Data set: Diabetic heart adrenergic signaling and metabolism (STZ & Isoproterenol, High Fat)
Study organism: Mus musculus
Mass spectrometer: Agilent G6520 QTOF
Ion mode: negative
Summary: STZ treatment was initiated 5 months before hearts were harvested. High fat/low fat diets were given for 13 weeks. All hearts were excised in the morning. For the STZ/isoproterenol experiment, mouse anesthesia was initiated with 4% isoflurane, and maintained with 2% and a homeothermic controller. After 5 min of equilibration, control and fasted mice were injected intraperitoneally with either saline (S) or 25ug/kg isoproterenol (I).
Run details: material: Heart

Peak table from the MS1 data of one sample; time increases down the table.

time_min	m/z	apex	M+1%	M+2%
8.09	152.929	7.5e2	-	-
8.11	444.111	1.1e3	-	-
8.11	265.012	9.3e2	-	-
8.11	160.833	8.0e2	-	-
8.11	202.042	7.6e2	-	-
8.11	175.148	7.2e2	-	-
8.14	156.940	8.0e2	-	-
8.18	316.046	7.7e2	-	-
8.18	430.952	7.0e2	-	-
8.19	326.014	1.0e3	-	-
8.19	199.794	7.2e2	-	-
8.21	638.183	7.5e2	-	-
8.23	262.991	9.7e2	-	-
8.23	171.125	7.3e2	-	-
8.24	202.040	8.3e2	-	-
8.26	132.858	1.2e3	-	-
8.26	347.074	9.1e2	-	-
8.26	318.131	7.7e2	-	-
8.28	209.053	7.1e2	-	-
8.29	284.250	9.7e2	-	-
8.29	253.001	7.1e2	-	-
8.36	261.041	1.1e3	-	-
8.36	291.084	8.9e2	-	-
8.36	174.944	8.8e2	-	-
8.36	380.956	8.0e2	-	-
8.36	250.966	7.9e2	-	-
8.38	196.890	9.1e2	-	-
8.39	248.034	8.8e2	-	-
8.41	465.109	1.2e3	-	-
8.41	94.917	8.9e2	-	-
8.43	193.042	1.2e3	-	-
8.44	248.029	8.9e2	-	-
8.44	257.909	7.1e2	-	-
8.48	465.117	1.1e3	-	-
8.48	521.083	8.0e2	-	-
8.49	234.909	1.2e3	-	-
8.51	430.958	7.2e2	-	-
8.53	276.033	9.7e2	-	-
8.54	134.961	7.2e2	-	-
8.56	290.049	7.0e2	-	-
8.59	519.086	1.3e3	-	-
8.62	176.886	1.1e3	-	-
8.62	209.054	7.6e2	-	-
8.64	638.173	7.3e2	-	-
8.66	339.017	1.2e3	-	-
8.66	253.004	8.9e2	-	-
8.67	326.013	9.0e2	-	-
8.67	152.928	7.4e2	-	-
8.71	170.821	1.0e3	-	-
8.74	367.222	9.7e2	-	-
8.74	198.882	8.0e2	-	-
8.74	369.226	7.0e2	-	-
8.76	329.076	9.6e2	-	-
8.76	432.242	7.8e2	-	-
8.76	336.877	7.7e2	-	-
8.81	92.920	1.1e3	-	-
8.81	173.945	9.5e2	-	-
8.81	461.253	7.1e2	-	-
8.81	489.250	7.1e2	-	-
8.82	290.045	1.2e3	-	-
8.84	256.221	8.9e2	-	-
8.84	230.972	8.8e2	-	-
8.87	195.893	8.9e2	-	-
8.87	250.020	7.8e2	-	-
8.91	389.287	8.7e2	-	-
8.91	291.083	8.6e2	-	-
8.92	444.113	9.7e2	-	-
8.92	1004.968	8.0e2	-	-
8.92	256.218	7.8e2	-	-
8.94	284.250	1.1e3	-	-
8.94	162.826	1.1e3	-	-
8.96	262.990	1.1e3	-	-
8.97	638.179	7.3e2	-	-
8.99	367.223	1.3e3	-	-
8.99	230.903	7.7e2	-	-
8.99	209.921	7.6e2	-	-
9.01	276.035	1.3e3	-	-
9.02	234.985	1.0e3	-	-
9.02	520.090	7.5e2	-	-
9.02	336.878	7.1e2	-	-
9.04	248.033	1.1e3	-	-
9.04	120.029	9.2e2	-	-
9.04	152.930	8.5e2	-	-
9.06	444.113	1.0e3	-	-
9.07	288.052	9.2e2	-	-
9.07	501.233	7.6e2	-	-
9.09	347.069	1.2e3	-	-
9.09	326.012	1.0e3	-	-
9.09	176.883	9.2e2	-	-
9.09	110.992	8.5e2	-	-
9.09	297.804	7.2e2	-	-
9.11	234.907	1.3e3	-	-
9.11	938.953	9.1e2	-	-
9.11	515.248	8.7e2	-	-
9.12	230.968	9.0e2	-	-
9.12	331.084	8.0e2	-	-
9.12	312.891	7.5e2	-	-
9.12	280.972	7.3e2	-	-
9.14	465.112	1.2e3	-	-
9.14	265.012	8.3e2	-	-
9.14	256.221	8.3e2	-	-
9.14	521.085	7.9e2	45	-
9.14	272.086	7.4e2	-	-
9.16	284.250	1.0e3	-	-
9.16	433.269	8.3e2	-	-
9.17	389.102	8.1e2	-	-
9.17	380.953	7.7e2	-	-
9.19	430.950	7.9e2	-	-
9.21	250.965	8.8e2	-	-
9.22	341.013	7.8e2	-	-
9.22	346.072	7.8e2	-	-
9.24	290.048	7.8e2	-	-
9.25	219.832	8.1e2	-	-
9.27	120.026	8.1e2	-	-
9.30	415.150	8.1e2	-	-
9.30	470.231	7.3e2	-	-
9.32	389.288	9.6e2	-	-
9.32	287.894	8.3e2	-	-
9.34	341.017	7.3e2	-	-
9.35	193.041	1.1e3	-	-
9.37	444.113	1.1e3	-	-
9.37	174.943	1.1e3	-	-
9.37	318.129	1.0e3	-	-
9.37	402.127	7.3e2	-	-
9.39	116.919	1.3e3	-	-
9.39	402.118	8.9e2	-	-
9.39	361.172	7.7e2	-	-
9.40	316.048	9.4e2	-	-
9.40	501.235	7.3e2	-	-
9.42	1009.960	1.0e3	-	-
9.42	465.118	9.3e2	-	-
9.42	257.909	7.8e2	-	-
9.42	461.249	7.5e2	-	-
9.44	176.886	8.8e2	-	-
9.44	209.921	8.1e2	-	-
9.44	265.011	7.8e2	-	-
9.44	304.049	7.5e2	-	-
9.44	341.010	7.1e2	-	-
9.45	487.251	1.0e3	-	-
9.45	515.255	9.7e2	-	-
9.45	346.074	7.1e2	-	-
9.50	202.041	8.1e2	-	-
9.52	259.965	1.0e3	-	-
9.52	168.825	8.2e2	-	-
9.52	214.900	7.7e2	-	-
9.52	521.082	7.6e2	-	-
9.52	447.237	7.5e2	-	-
9.54	177.028	1.2e3	-	-
9.54	367.224	1.1e3	-	-
9.54	290.048	8.7e2	-	-
9.54	489.251	8.6e2	-	-
9.54	404.206	7.3e2	-	-
9.55	361.172	7.9e2	-	-
9.55	472.222	7.8e2	-	-
9.57	488.241	7.7e2	-	-
9.59	638.183	9.1e2	47	-
9.59	259.967	8.7e2	-	-
9.60	326.014	1.3e3	-	-
9.60	176.883	9.0e2	-	-
9.62	284.251	9.3e2	-	-
9.62	234.983	9.1e2	-	-
9.62	402.124	8.3e2	-	-
9.62	219.832	8.2e2	-	-
9.62	257.803	7.9e2	-	-
9.62	829.250	7.2e2	-	-
9.64	138.931	8.5e2	-	-
9.65	248.030	1.3e3	-	-
9.65	230.904	7.1e2	-	-
9.69	259.965	7.0e2	-	-
9.70	195.022	8.2e2	-	-
9.72	209.055	8.1e2	-	-
9.72	198.942	7.9e2	-	-
9.74	275.089	1.3e3	-	-
9.74	463.245	7.2e2	-	-
9.74	297.807	7.1e2	-	-
9.75	445.193	7.8e2	-	-
9.75	416.247	7.4e2	-	-
9.77	188.927	1.3e3	-	-
9.77	262.997	1.1e3	-	-
9.77	250.020	8.5e2	-	-
9.77	503.252	7.8e2	-	-
9.77	261.108	7.2e2	-	-
9.79	326.014	1.2e3	-	-
9.80	192.057	1.2e3	-	-
9.80	501.245	9.4e2	-	-
9.85	465.113	1.2e3	-	-
9.85	288.050	9.5e2	-	-
9.85	290.052	8.4e2	-	-
9.85	474.220	7.8e2	-	-
9.87	284.251	9.8e2	-	-
9.87	255.807	9.0e2	-	-
9.87	202.041	8.1e2	-	-
9.87	134.962	7.8e2	-	-
9.87	198.942	7.5e2	-	-
9.88	515.250	1.1e3	-	-
9.88	447.244	1.1e3	-	-
9.88	331.083	1.1e3	-	-
9.88	291.082	8.9e2	-	-
9.88	402.119	8.6e2	-	-
9.88	195.894	8.3e2	-	-
9.90	261.042	9.9e2	-	-
9.90	503.244	9.1e2	-	-
9.90	292.871	8.0e2	-	-
9.90	755.340	7.1e2	-	-
9.92	318.130	8.8e2	-	-
9.92	256.221	8.3e2	-	-
9.92	292.876	8.0e2	-	-
9.92	246.882	7.0e2	-	-
9.93	673.334	7.4e2	-	-
9.95	196.893	1.1e3	-	-
9.95	261.113	9.8e2	-	-
9.95	287.896	7.8e2	-	-
9.95	275.036	7.6e2	-	-
9.97	173.946	1.2e3	-	-
9.97	155.936	9.3e2	-	-
9.97	502.229	7.8e2	-	-
9.97	180.918	7.1e2	-	-
9.98	984.955	8.7e2	-	-
9.98	259.965	8.2e2	-	-
10.00	470.233	9.9e2	-	-
10.00	255.808	9.2e2	-	-
10.00	449.263	7.8e2	-	-
10.00	390.114	7.0e2	-	-
10.02	234.983	8.4e2	-	-
10.02	392.272	7.9e2	-	-
10.05	445.202	8.9e2	-	-
10.05	488.239	7.1e2	-	-
10.07	461.254	1.2e3	-	-
10.07	501.238	1.0e3	-	-
10.07	465.118	9.4e2	-	-
10.07	361.170	7.9e2	-	-
10.07	607.352	7.2e2	-	-
10.08	432.241	1.2e3	-	-
10.10	711.910	9.3e2	-	-
10.10	176.886	8.2e2	-	-
10.10	431.157	8.0e2	-	-
10.12	195.020	7.1e2	-	-
10.13	262.991	1.1e3	-	-
10.13	367.052	7.2e2	-	-
10.15	316.046	1.1e3	-	-
10.15	599.211	9.0e2	-	-
10.15	196.889	8.8e2	-	-
10.15	516.244	8.0e2	-	-
10.15	330.954	7.3e2	-	-
10.15	297.806	7.2e2	-	-
10.17	444.116	1.3e3	-	-
10.17	116.919	8.6e2	-	-
10.20	502.229	8.1e2	-	-
10.23	502.239	7.3e2	-	-
10.25	486.226	1.1e3	-	-
10.25	392.268	7.3e2	-	-
10.27	447.242	1.1e3	-	-
10.27	407.255	9.0e2	-	-
10.28	445.198	9.8e2	-	-
10.28	214.902	8.1e2	-	-
10.28	473.250	7.6e2	-	-
10.30	461.253	1.2e3	-	-
10.30	432.245	8.6e2	-	-
10.30	513.258	7.2e2	-	-
10.30	198.944	7.0e2	-	-
10.32	372.114	1.1e3	-	-
10.32	288.054	1.1e3	-	-
10.32	257.804	1.0e3	-	-
10.33	176.971	1.3e3	-	-
10.33	389.102	1.1e3	-	-
10.35	233.908	1.2e3	-	-
10.35	297.804	8.7e2	-	-
10.35	196.981	8.0e2	-	-
10.35	287.896	7.5e2	-	-
10.37	98.944	8.0e2	-	-
10.37	361.172	7.6e2	-	-
10.37	607.351	7.2e2	-	-
10.37	227.188	7.2e2	-	-
10.38	230.903	8.1e2	-	-
10.38	259.968	7.1e2	-	-
10.38	272.870	7.1e2	-	-
10.40	346.075	1.1e3	-	-
10.40	389.109	1.0e3	-	-
10.42	473.257	8.9e2	-	-
10.42	444.210	7.6e2	-	-
10.42	209.054	7.1e2	-	-
10.43	515.258	1.0e3	-	-
10.45	177.026	1.1e3	-	-
10.47	661.339	7.7e2	-	-
10.48	176.971	1.3e3	-	-
10.48	531.252	9.4e2	-	-
10.48	259.965	7.4e2	-	-
10.48	448.243	7.1e2	-	-
10.50	174.050	1.3e3	-	-
10.50	416.249	8.4e2	-	-
10.50	120.026	7.3e2	-	-
10.52	288.052	1.3e3	-	-
10.52	489.252	1.3e3	-	-
10.52	304.047	9.5e2	-	-
10.52	513.259	9.3e2	-	-
10.52	318.131	8.7e2	-	-
10.55	317.075	1.2e3	-	-
10.55	292.874	7.5e2	-	-
10.55	516.253	7.1e2	-	-
10.56	297.807	1.1e3	-	-
10.56	458.192	7.9e2	-	-
10.56	290.052	7.9e2	-	-
10.56	196.893	7.1e2	-	-
10.58	486.228	1.1e3	-	-
10.58	599.206	8.6e2	-	-
10.60	415.155	1.0e3	-	-
10.60	431.153	9.3e2	-	-
10.60	361.160	8.2e2	-	-
10.60	195.021	7.1e2	-	-
10.63	449.261	7.8e2	-	-
10.63	458.201	7.0e2	-	-
10.65	937.966	7.9e2	-	-
10.65	360.120	7.3e2	-	-
10.66	521.088	1.1e3	-	-
10.66	391.100	7.0e2	-	-
10.68	255.807	1.3e3	-	-
10.68	465.118	9.5e2	-	-
10.68	500.233	8.7e2	-	-
10.70	176.973	1.1e3	-	-
10.71	444.209	9.8e2	-	-
10.71	252.998	8.5e2	-	-
10.71	491.237	7.7e2	-	-
10.73	196.983	8.0e2	-	-
10.73	435.253	7.6e2	-	-
10.75	488.241	1.1e3	-	-
10.75	444.216	9.0e2	-	-
10.76	463.248	1.1e3	-	-
10.76	177.028	1.0e3	-	-
10.76	193.046	9.3e2	-	-
10.76	198.944	7.3e2	-	-
10.78	329.077	1.4e3	-	-
10.78	473.242	1.1e3	-	-
10.80	332.083	1.1e3	-	-
10.81	402.119	1.2e3	-	-
10.81	261.112	1.1e3	-	-
10.81	290.052	1.0e3	-	-
10.81	1004.969	8.8e2	-	-
10.81	361.168	8.7e2	-	-
10.81	448.235	8.0e2	-	-
10.83	262.990	1.3e3	-	-
10.83	432.233	1.2e3	-	-
10.83	372.112	1.1e3	-	-
10.83	490.255	7.4e2	-	-
10.85	258.908	1.2e3	-	-
10.85	465.118	9.2e2	-	-
10.85	304.043	9.0e2	-	-
10.85	416.122	7.2e2	-	-
10.86	472.219	1.1e3	-	-
10.86	449.262	1.1e3	-	-
10.86	661.335	1.0e3	-	-
10.88	180.916	7.3e2	-	-
10.90	486.229	1.3e3	-	-
10.90	390.109	1.2e3	-	-
10.90	415.151	9.9e2	-	-
10.91	299.804	7.3e2	-	-
10.91	209.921	7.0e2	-	-
10.93	233.031	1.2e3	-	-
10.95	520.087	7.8e2	-	-
10.96	177.024	9.8e2	-	-
10.96	637.322	8.4e2	-	-
10.96	291.080	8.4e2	-	-
10.98	444.113	1.1e3	-	-
10.98	444.213	1.1e3	-	-
10.98	581.340	1.0e3	-	-
10.98	253.001	9.8e2	-	-
10.98	358.136	8.1e2	-	-
10.98	419.183	7.0e2	-	-
11.00	268.886	9.7e2	-	-
11.01	513.266	1.1e3	-	-
11.01	390.105	1.1e3	-	-
11.03	465.113	9.0e2	-	-
11.03	202.041	8.5e2	-	-
11.03	504.245	8.0e2	-	-
11.03	937.965	7.7e2	-	-
11.05	486.222	1.2e3	-	-
11.05	341.014	1.1e3	-	-
11.05	196.890	8.0e2	-	-
11.06	488.238	1.0e3	-	-
11.06	195.019	9.6e2	-	-
11.06	418.218	7.8e2	-	-
11.06	490.244	7.6e2	-	-
11.06	198.881	7.5e2	-	-
11.08	261.041	1.1e3	-	-
11.08	445.191	1.0e3	-	-
11.08	514.246	7.6e2	-	-
11.10	402.125	1.0e3	-	-
11.10	367.226	8.1e2	-	-
11.10	404.212	8.0e2	-	-
11.11	372.118	1.1e3	-	-
11.11	416.246	1.1e3	-	-
11.11	367.050	9.0e2	-	-
11.11	374.120	8.2e2	-	-
11.11	637.309	7.0e2	-	-
11.13	316.045	1.4e3	-	-
11.13	135.885	7.8e2	-	-
11.13	499.251	7.3e2	-	-
11.15	176.970	1.3e3	-	-
11.15	174.943	1.3e3	-	-
11.15	333.087	7.2e2	-	-
11.16	290.053	9.2e2	-	-
